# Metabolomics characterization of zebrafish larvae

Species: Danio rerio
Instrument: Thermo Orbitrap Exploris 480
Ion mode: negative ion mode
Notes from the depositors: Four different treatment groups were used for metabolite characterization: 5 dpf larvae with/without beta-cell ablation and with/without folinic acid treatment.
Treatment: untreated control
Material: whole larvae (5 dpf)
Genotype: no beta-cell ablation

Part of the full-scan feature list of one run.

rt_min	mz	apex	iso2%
0.76	145.963	2.5e6	-
1.22	103.040	4.1e6	-
1.22	194.906	1.7e6	-
1.47	93.009	1.3e6	-
1.47	85.004	8.0e5	-
1.53	172.958	8.3e5	-
1.60	194.906	2.3e6	-
1.60	172.958	1.6e6	-
1.60	236.953	8.1e5	-
1.66	85.004	8.7e5	-
1.69	185.028	6.9e6	4
1.69	194.906	3.0e6	-
1.69	172.958	2.1e6	-
1.69	236.953	1.3e6	-
1.69	232.925	9.6e5	-
1.69	208.935	7.9e5	-
1.75	85.004	8.0e5	-
1.76	93.009	1.8e6	-
1.77	440.070	8.6e5	-
1.77	416.995	8.4e5	-
1.80	197.003	6.0e8	5
1.80	117.046	2.0e7	-
1.80	185.028	5.2e6	5
1.80	198.001	3.6e6	-
1.80	412.039	2.6e6	-
1.80	210.064	7.9e5	-
1.82	103.040	2.6e6	-
1.87	330.916	2.4e6	13
1.88	311.169	2.1e8	4
1.88	325.184	1.6e8	4
1.88	297.153	9.7e7	4
1.88	265.148	7.9e7	5
1.88	309.174	2.0e7	-
1.88	339.200	1.9e7	5
1.88	248.080	1.4e7	-
1.88	293.179	1.4e7	4
1.88	353.200	1.4e7	8
1.88	230.990	1.3e7	9
1.88	212.998	1.1e7	-
1.88	260.023	8.6e6	-
1.88	397.227	8.4e6	-
1.88	337.205	5.4e6	-
1.88	185.028	5.2e6	-
1.88	363.023	4.6e6	-
1.88	381.232	4.1e6	-
1.88	241.072	4.1e6	-
1.88	365.038	3.9e6	7
1.88	441.253	3.7e6	-
1.88	196.991	2.9e6	-
1.88	425.258	2.3e6	-
1.88	189.041	2.2e6	-
1.88	199.007	2.2e6	-
1.88	465.304	2.1e6	-
1.88	283.137	1.9e6	-
1.88	485.279	1.8e6	-
1.88	323.169	1.6e6	-
1.88	196.049	1.5e6	-
1.88	321.211	1.5e6	-
1.88	283.111	1.5e6	-
1.88	507.315	1.4e6	-
1.88	200.002	1.3e6	-
1.88	637.360	1.3e6	-
1.88	495.315	1.3e6	-
1.88	255.088	1.2e6	-
1.88	249.077	1.2e6	-
1.88	279.164	1.2e6	-
1.88	203.057	1.1e6	-
1.88	279.127	1.1e6	-
1.88	227.997	1.1e6	-
1.88	623.344	1.1e6	-
1.88	307.159	1.0e6	-
1.88	469.284	1.0e6	-
1.88	292.029	9.9e5	-
1.88	196.987	8.6e5	-
1.88	281.143	8.5e5	-
1.88	529.305	8.3e5	-
1.88	651.375	8.1e5	-
1.88	316.040	8.0e5	-
1.88	209.085	7.9e5	-
1.91	93.009	1.9e6	-
1.92	509.330	2.0e7	5
1.92	434.237	5.8e6	-
1.92	408.221	5.6e6	3
1.92	327.164	5.3e6	-
1.92	341.179	3.6e6	-
1.92	412.253	2.8e6	-
1.92	369.980	2.3e6	-
1.92	418.300	2.2e6	-
1.92	388.253	1.4e6	-
1.92	178.880	1.0e6	-
1.92	386.237	9.9e5	-
1.92	376.253	9.5e5	-
1.92	390.268	7.9e5	-
1.94	362.237	3.6e6	-
1.94	360.221	2.7e6	-
1.94	348.221	2.5e6	-
1.94	157.901	2.4e6	-
1.94	358.206	1.0e6	-
1.96	334.206	7.1e6	-
1.96	313.148	4.6e6	6
1.96	354.174	2.8e6	-
1.96	344.190	1.4e6	-
1.96	346.206	1.2e6	-
2.02	197.003	6.5e7	4
2.02	244.029	2.3e7	4
2.02	306.175	1.8e7	5
2.02	299.132	1.3e7	5
2.02	320.190	1.1e7	2
2.02	292.159	1.0e7	4
2.02	318.174	8.7e6	5
2.02	265.148	7.0e6	-
2.02	332.190	6.9e6	4
2.02	304.159	6.7e6	4
2.02	330.138	5.7e6	4
2.02	515.305	5.7e6	4
2.02	185.028	4.9e6	-
2.02	285.117	4.8e6	4
2.02	330.174	4.6e6	-
2.02	328.158	3.9e6	2
2.02	126.905	3.8e6	-
2.02	112.986	3.6e6	-
2.02	290.143	3.1e6	4
2.02	213.012	2.8e6	-
2.02	326.188	2.8e6	-
2.02	255.087	2.5e6	-
2.02	207.012	2.4e6	-
2.02	226.830	2.0e6	-
2.02	309.174	1.9e6	-
2.02	865.502	1.8e6	26
2.02	311.186	1.8e6	-
2.02	248.080	1.5e6	-
2.02	298.156	1.5e6	-
2.02	302.034	1.4e6	-
2.02	316.739	1.2e6	-
2.02	194.906	1.2e6	-
2.02	293.179	1.2e6	-
2.02	302.143	1.2e6	-
2.02	172.958	1.1e6	-
2.02	213.022	1.1e6	-
2.02	316.122	1.0e6	-
2.02	249.032	1.0e6	-
2.02	355.158	9.2e5	-
2.02	355.178	8.8e5	-
2.02	380.714	8.5e5	-
2.02	314.107	8.4e5	-
2.02	424.216	8.4e5	-
2.02	363.023	8.4e5	-
2.02	326.143	8.2e5	-
2.02	454.227	7.9e5	-
2.02	397.226	7.7e5	-
2.02	313.164	7.6e5	-
2.04	400.180	7.8e6	3
2.04	276.128	2.5e6	-
2.08	85.004	8.5e5	-
2.09	250.014	2.0e7	4
2.09	215.013	7.1e6	5
2.09	278.143	4.3e6	5
2.09	274.112	3.4e6	5
2.09	357.101	1.8e6	-
2.09	246.985	1.6e6	10
2.09	341.143	8.3e5	5
2.09	447.134	7.9e5	-
2.10	239.129	1.4e6	-
2.15	327.233	5.6e7	2
2.15	301.217	9.7e6	2
2.15	250.112	5.4e6	4
2.15	199.007	4.6e6	4
2.15	309.171	4.4e6	-
2.15	264.128	4.4e6	6
2.15	297.244	3.9e6	-
2.15	277.181	3.3e6	-
2.15	329.249	2.5e6	-
2.15	262.112	2.4e6	2
2.15	171.012	2.2e6	-
2.15	254.982	1.7e6	-
2.15	320.154	1.5e6	-
2.15	303.233	1.3e6	-
2.15	350.201	1.3e6	-
2.15	231.549	1.3e6	-
2.15	348.185	1.2e6	-
2.15	529.284	1.1e6	-
2.15	295.228	1.1e6	-
2.15	275.165	1.0e6	-
2.15	341.160	1.0e6	-
2.17	93.009	1.7e6	-
2.18	85.004	8.2e5	-
2.19	172.007	1.8e7	5
2.19	103.040	3.4e6	-
2.19	134.895	1.5e6	-
2.19	249.150	1.3e6	-
2.19	116.929	1.1e6	-
2.20	293.176	2.8e7	2
2.20	269.212	7.3e6	2
2.20	279.233	4.9e6	3
2.20	605.406	4.2e6	9
2.20	248.096	3.4e6	4
2.20	227.202	3.3e6	-
2.20	199.170	2.0e6	-
2.20	253.217	1.8e6	-
2.20	241.217	1.4e6	-
2.20	384.149	1.0e6	-
2.20	318.138	9.9e5	-
2.20	267.197	9.8e5	-
2.20	299.202	9.0e5	-
2.20	253.123	8.9e5	-
2.22	236.105	2.5e6	-
2.22	221.155	1.4e6	-
2.22	153.473	1.4e6	-
2.22	298.239	1.1e6	-
2.22	311.223	1.1e6	-
2.22	334.169	8.9e5	-
2.22	325.202	7.9e5	-
2.23	255.233	2.2e7	2
2.23	329.047	2.9e6	5
2.24	241.181	2.8e6	-
2.24	294.138	8.7e5	-
2.24	420.250	8.6e5	-
2.24	171.139	8.5e5	-
2.25	374.245	2.9e6	2
2.25	271.228	8.5e5	-
2.26	417.250	1.9e6	5
2.26	343.170	1.6e6	-
2.26	313.079	9.1e5	13
2.27	531.299	7.9e7	6
2.27	313.112	2.5e6	8
2.27	534.299	1.1e6	-
2.29	239.093	2.7e6	-
2.29	239.060	1.7e6	-
2.31	211.098	1.6e6	-
2.31	197.118	1.5e6	-
2.31	161.914	9.2e5	-
2.31	157.123	8.7e5	-
2.31	183.103	8.4e5	-
2.31	437.241	8.0e5	-
2.32	281.249	6.1e6	-
2.32	283.192	1.5e6	-
2.32	227.165	1.3e6	-
2.32	283.109	8.9e5	-
2.34	117.046	5.4e6	-
2.35	253.145	4.5e6	1
2.35	209.155	2.0e6	-
2.37	878.497	8.7e6	-
2.37	381.192	4.3e6	3
2.37	213.150	4.1e6	-
2.37	129.056	3.6e6	-
2.37	206.082	2.0e6	-
2.37	222.081	1.2e6	-
2.37	491.207	7.8e5	-
2.38	143.108	1.9e6	-
2.38	219.031	1.6e6	-
2.38	233.046	1.4e6	-
2.38	223.028	8.9e5	-
2.38	757.614	7.6e5	-
2.39	255.160	7.8e5	-
2.42	93.009	1.2e6	-
2.42	242.049	1.1e6	6
2.43	299.096	1.5e6	5
2.45	228.034	9.0e6	5
2.45	227.093	1.3e6	-
2.46	118.049	1.6e6	-
2.46	93.009	9.6e5	-
2.49	183.066	1.2e6	-
2.49	266.107	1.0e6	-
2.50	151.033	8.6e7	5
2.50	117.046	2.8e7	-
2.50	806.497	4.9e6	15
2.50	197.039	1.9e6	5
2.50	832.513	1.9e6	-
2.50	194.039	1.6e6	4
2.50	93.009	1.1e6	-
2.52	290.107	8.3e5	-
2.55	300.996	5.1e6	8
2.55	361.187	1.3e6	-
2.55	257.006	8.6e5	-
2.56	208.065	6.0e6	5
2.56	881.518	5.6e6	-
2.56	855.502	3.0e6	-
2.56	171.103	1.7e6	-
2.56	115.040	1.7e6	-
2.59	93.009	1.4e6	-
2.60	285.080	2.3e6	4
2.61	264.091	1.2e6	-
2.61	857.516	1.1e6	-
2.61	547.295	8.7e5	-
2.62	288.929	1.1e6	-
2.62	379.015	9.7e5	-
2.62	85.004	7.7e5	-
2.63	257.176	7.9e5	-
2.64	227.129	1.3e6	-
2.65	216.063	2.1e6	-
2.65	230.078	1.4e6	-
2.65	347.171	9.8e5	-
2.66	213.063	3.8e6	-
2.66	531.300	2.2e6	-
2.66	228.034	1.2e6	-
2.66	172.007	1.1e6	-
2.66	250.014	7.6e5	-
2.68	93.009	1.3e6	-
2.69	883.533	7.6e6	-
2.69	78.919	3.6e6	-
2.69	196.000	2.9e6	-
2.69	271.065	2.9e6	4
2.69	180.842	1.7e6	-
2.69	178.844	1.7e6	-
2.69	189.004	1.6e6	-
2.69	222.765	1.3e6	-
2.69	167.852	1.0e6	-
2.69	268.930	8.5e5	98
2.69	117.046	8.4e5	-
2.70	242.176	4.7e6	1
2.70	80.917	3.9e6	-
2.70	169.850	1.5e6	-
2.70	224.763	9.8e5	-
2.71	243.160	1.5e6	-
2.71	326.270	8.4e5	-
2.72	834.529	7.9e6	-
2.72	329.190	3.7e6	3
2.72	284.268	2.4e6	-
2.72	173.118	8.9e5	-
2.72	157.087	8.3e5	-
2.73	181.000	1.8e6	-
2.74	121.030	8.9e6	-
2.74	195.539	7.9e5	-
2.74	194.049	7.8e5	-
2.76	229.145	1.4e6	-
2.77	199.098	1.7e6	-
2.77	231.124	1.1e6	-
2.77	261.007	9.4e5	-
2.78	142.981	1.3e6	-
2.78	228.161	8.9e5	-
2.79	283.264	1.2e7	-
2.79	258.044	3.7e6	4
2.79	244.029	1.5e6	4
2.79	836.539	1.3e6	-
2.79	333.156	9.6e5	-
2.80	285.055	2.6e7	4
2.80	243.045	1.9e6	5
2.81	229.058	1.9e6	-
2.81	93.009	1.5e6	-
2.81	232.058	1.4e6	-
2.81	186.052	8.8e5	-
2.82	258.102	1.8e6	-
2.83	397.187	4.5e6	3
2.83	460.155	2.2e6	4
2.83	131.071	2.0e6	-
2.83	185.082	1.5e6	-
2.83	315.175	1.4e6	6
2.83	238.092	1.2e6	-
2.83	214.145	8.8e5	-
2.85	305.161	2.7e6	-
2.86	141.019	7.9e5	-
2.87	885.549	2.8e6	-
2.87	251.094	2.2e6	-
2.87	552.273	1.8e6	-
2.87	530.789	1.4e6	-
2.87	93.009	1.4e6	-
2.87	178.066	1.3e6	-
2.87	278.061	9.4e5	-
2.87	530.288	9.2e5	-
2.88	185.009	5.1e6	-
2.88	358.017	5.0e6	9
2.88	244.086	1.3e6	-
2.88	626.346	1.3e6	10
2.88	301.159	1.2e6	6
2.88	568.268	9.5e5	15
2.89	609.331	5.4e6	9
2.89	617.273	3.3e6	-
2.89	524.278	2.5e6	5
2.89	343.072	1.3e6	-
2.89	524.300	1.3e6	-
2.89	583.315	1.2e6	12
2.89	619.289	1.1e6	12
2.89	237.079	1.1e6	-
2.90	331.072	2.5e6	-
2.90	612.330	2.3e6	10
2.90	218.068	2.1e6	-
2.90	287.143	1.2e6	-
2.90	496.268	1.0e6	47
2.91	481.246	1.1e6	-
2.92	369.130	1.9e6	3
2.95	178.051	1.6e7	-
2.96	93.009	1.1e6	-
3.05	116.929	9.1e5	-
3.06	293.078	1.1e6	-
3.14	90.019	9.4e5	-
3.24	170.997	8.7e5	-
3.28	94.981	2.8e6	5
3.29	299.008	1.3e6	2
3.30	93.009	1.7e6	-
3.30	85.004	1.1e6	-
3.38	136.040	9.3e5	-
3.40	217.035	1.7e6	-
3.40	117.056	8.1e5	-
3.49	117.056	7.9e5	-
3.53	93.009	1.3e6	-
3.56	85.004	9.0e5	-
3.62	134.895	2.9e6	-
3.62	271.023	1.8e6	-
3.62	602.302	1.3e6	32
3.62	136.892	9.9e5	-
